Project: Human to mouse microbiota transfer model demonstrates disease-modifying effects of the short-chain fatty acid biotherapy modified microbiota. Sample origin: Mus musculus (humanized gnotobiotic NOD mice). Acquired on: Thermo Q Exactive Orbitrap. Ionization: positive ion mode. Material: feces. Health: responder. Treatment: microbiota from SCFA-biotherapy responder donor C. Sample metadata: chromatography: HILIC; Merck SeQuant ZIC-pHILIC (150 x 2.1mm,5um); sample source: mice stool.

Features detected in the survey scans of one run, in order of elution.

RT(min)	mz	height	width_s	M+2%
6.01	146.0604	1.1e6	26	-
6.01	138.0553	1.0e6	38	-
6.02	151.0968	3.6e6	97	-
6.02	294.0971	3.4e6	71	-
6.02	171.1132	3.0e6	74	-
6.02	255.1338	2.8e6	64	-
6.02	169.0976	2.5e6	98	-
6.02	188.0923	2.3e6	75	-
6.02	100.0883	1.9e6	8	-
6.02	138.0917	1.3e6	67	-
6.02	329.1346	1.3e6	29	-
6.04	116.0708	2.4e6	72	-
6.04	228.1234	2.1e6	67	-
6.04	218.0928	1.7e6	37	-
6.04	235.0606	1.5e6	107	-
6.04	291.1344	1.2e6	14	-
6.04	168.0660	1.1e6	39	-
6.05	158.0816	2.7e6	88	-
6.05	271.1296	2.1e6	6	-
6.05	156.0659	2.0e6	55	-
6.05	168.1135	1.7e6	39	-
6.05	141.1138	1.7e6	91	-
6.05	192.0689	1.3e6	31	-
6.05	260.1611	1.2e6	54	-
6.07	174.0766	2.2e6	73	-
6.07	183.1134	1.5e6	40	-
6.08	297.1586	1.2e6	7	-
6.08	369.1657	1.1e6	10	-
6.10	183.0658	1.0e6	64	-
6.13	256.1298	1.8e6	24	-
6.13	100.0686	1.7e6	17	-
6.14	203.0920	1.0e6	61	-
6.18	309.0376	2.3e6	77	-
6.22	286.1412	3.9e6	101	-
6.22	285.1573	2.8e6	62	-
6.22	101.0729	1.1e6	76	-
6.39	184.0611	4.6e6	25	-
6.39	334.0899	1.8e6	14	-
6.42	454.2938	1.6e6	62	-
6.54	130.1593	1.1e6	104	-
6.57	231.1707	1.6e6	14	-
6.60	277.0476	1.4e6	75	-
6.62	222.1133	1.7e6	6	-
6.62	255.0375	1.4e6	18	-
6.62	336.1443	1.4e6	14	-
6.62	96.0445	1.1e6	91	-
6.63	255.1097	1.1e6	8	-
6.65	242.1141	1.9e6	8	-
6.66	312.1440	1.2e6	16	-
6.68	134.0815	3.4e6	101	-
6.71	100.0649	1.9e6	24	-
6.71	100.0881	1.5e6	7	-
6.71	255.0218	1.1e6	9	-
6.72	294.0671	3.6e6	81	-
6.74	100.0687	1.9e6	12	-
6.80	563.1380	2.1e6	20	-
6.82	100.0692	1.5e6	26	-
6.86	100.0881	1.5e6	6	-
6.89	128.9538	1.1e6	67	-
6.92	124.0396	2.2e6	55	-
7.06	295.0803	1.2e6	85	-
7.23	276.1962	1.9e6	62	-
7.44	144.9825	3.6e6	16	-
7.44	146.9807	1.6e6	18	-
7.44	310.2746	1.3e6	23	-
7.50	274.1087	1.2e6	13	-
7.52	362.1722	1.0e6	7	-
7.53	351.1551	3.6e6	12	-
7.53	362.2542	3.5e6	7	-
7.53	630.3001	3.1e6	10	-
7.53	309.2065	1.7e6	13	-
7.53	293.2118	1.1e6	7	-
7.55	397.1976	2.1e6	12	-
7.55	245.1866	1.8e6	5	-
7.55	524.3715	1.6e6	7	-
7.55	651.3610	1.4e6	12	-
7.55	568.3404	1.3e6	6	-
7.55	276.1813	1.2e6	11	-
7.55	327.2174	1.1e6	11	-
7.55	943.5273	1.0e6	12	-
7.56	239.1396	4.0e6	13	-
7.56	701.4945	3.2e6	7	-
7.56	257.0716	2.5e6	5	-
7.56	522.3557	2.1e6	6	-
7.58	400.1390	4.5e6	6	-
7.58	520.3401	4.0e6	6	-
7.58	281.0924	3.5e6	8	-
7.58	453.8461	2.6e6	6	-
7.58	149.0748	1.7e6	9	-
7.59	611.2670	2.9e6	12	-
7.59	254.1505	2.1e6	6	-
7.61	313.1171	2.8e6	5	-
7.61	391.2087	2.8e6	10	-
7.61	340.1385	2.7e6	18	-
7.61	423.1782	2.0e6	13	-
7.61	296.1622	1.7e6	14	-
7.61	364.1393	1.6e6	12	-
7.61	308.1496	1.4e6	6	-
7.61	366.1550	1.4e6	12	-
7.61	340.1890	1.2e6	8	-
7.62	380.1339	5.4e6	7	-
7.62	219.0870	5.4e6	7	-
7.62	182.0818	5.2e6	8	-
7.62	312.1422	5.2e6	6	-
7.62	322.1434	5.1e6	5	-
7.62	279.1355	4.6e6	14	-
7.62	168.1138	4.5e6	4	-
7.62	287.1405	3.8e6	6	-
7.62	302.3059	3.7e6	14	-
7.62	352.1396	3.6e6	6	-
7.62	243.0867	3.1e6	8	-
7.62	296.1489	2.7e6	7	-
7.62	308.1127	2.6e6	13	-
7.62	153.0663	2.4e6	9	-
7.62	246.1131	2.4e6	6	-
7.62	321.2178	2.2e6	9	-
7.62	478.2950	2.2e6	6	-
7.62	316.2851	2.1e6	10	-
7.62	307.1289	2.1e6	13	-
7.62	354.1548	2.0e6	8	-
7.62	307.1661	2.0e6	14	-
7.62	367.1870	1.9e6	8	-
7.62	363.1553	1.9e6	13	-
7.62	336.1445	1.9e6	8	-
7.62	480.3090	1.8e6	6	-
7.62	285.1249	1.7e6	10	-
7.62	564.2384	1.7e6	5	-
7.62	251.1396	1.6e6	14	-
7.62	316.1190	1.6e6	8	-
7.62	318.3010	1.5e6	11	-
7.62	302.1044	1.4e6	15	-
7.62	304.1184	1.4e6	19	-
7.62	225.0764	1.3e6	23	-
7.62	386.1235	1.2e6	5	-
7.64	172.0974	5.6e6	10	-
7.64	260.1286	5.4e6	5	-
7.64	243.0981	5.2e6	6	-
7.64	237.1240	5.2e6	7	-
7.64	184.0975	4.9e6	27	-
7.64	336.2540	4.9e6	4	-
7.64	338.1373	4.8e6	5	-
7.64	355.1865	4.8e6	12	-
7.64	228.1237	4.7e6	9	-
7.64	323.1233	4.7e6	5	-
7.64	206.1182	4.5e6	4	-
7.64	263.1394	4.5e6	13	-
7.64	402.2854	4.3e6	4	-
7.64	298.0970	4.2e6	6	-
7.64	324.1436	4.1e6	8	-
7.64	140.0710	3.9e6	13	-
7.64	208.0976	3.8e6	10	-
7.64	212.1286	3.7e6	5	-
7.64	280.1179	3.7e6	7	-
7.64	248.1146	3.6e6	6	-
7.64	369.1657	3.4e6	9	-
7.64	270.1336	3.4e6	26	-
7.64	188.1287	3.4e6	10	-
7.64	231.1707	3.3e6	6	-
7.64	297.1811	3.3e6	5	-
7.64	479.2143	3.3e6	10	-
7.64	184.1087	3.2e6	5	-
7.64	254.1391	3.2e6	6	-
7.64	196.1339	3.2e6	4	-
7.64	353.1695	3.1e6	11	-
7.64	595.3480	3.1e6	5	-
7.64	326.1606	3.1e6	5	-
7.64	303.1550	3.0e6	5	-
7.64	520.2822	3.0e6	5	-
7.64	343.1306	3.0e6	7	-
7.64	218.1392	2.9e6	9	-
7.64	314.1228	2.9e6	16	-
7.64	293.1497	2.9e6	6	-
7.64	452.3133	2.8e6	5	-
7.64	198.1134	2.8e6	5	-
7.64	345.1829	2.8e6	4	-
7.64	350.2087	2.8e6	5	-
7.64	412.2461	2.7e6	4	-
7.64	268.1301	2.6e6	14	-
7.64	344.1831	2.6e6	6	-
7.64	468.3075	2.6e6	6	-
7.64	361.1401	2.6e6	7	-
7.64	333.1443	2.4e6	6	-
7.64	336.1939	2.4e6	4	-
7.64	273.1235	2.4e6	9	-
7.64	234.1498	2.4e6	5	-
7.64	306.1335	2.3e6	6	-
7.64	200.1402	2.2e6	5	-
7.64	337.1400	2.1e6	32	-
7.64	278.1382	2.1e6	9	-
7.64	326.2088	2.0e6	10	-
7.64	374.2466	2.0e6	5	-
7.64	208.1339	2.0e6	9	-
7.64	389.1713	2.0e6	11	-
7.64	234.1130	1.9e6	5	-
7.64	301.1192	1.9e6	8	-
7.64	400.2704	1.9e6	6	-
7.64	180.1024	1.8e6	30	-
7.64	316.1384	1.8e6	11	-
7.64	320.1130	1.8e6	6	-
7.64	359.2303	1.7e6	5	-
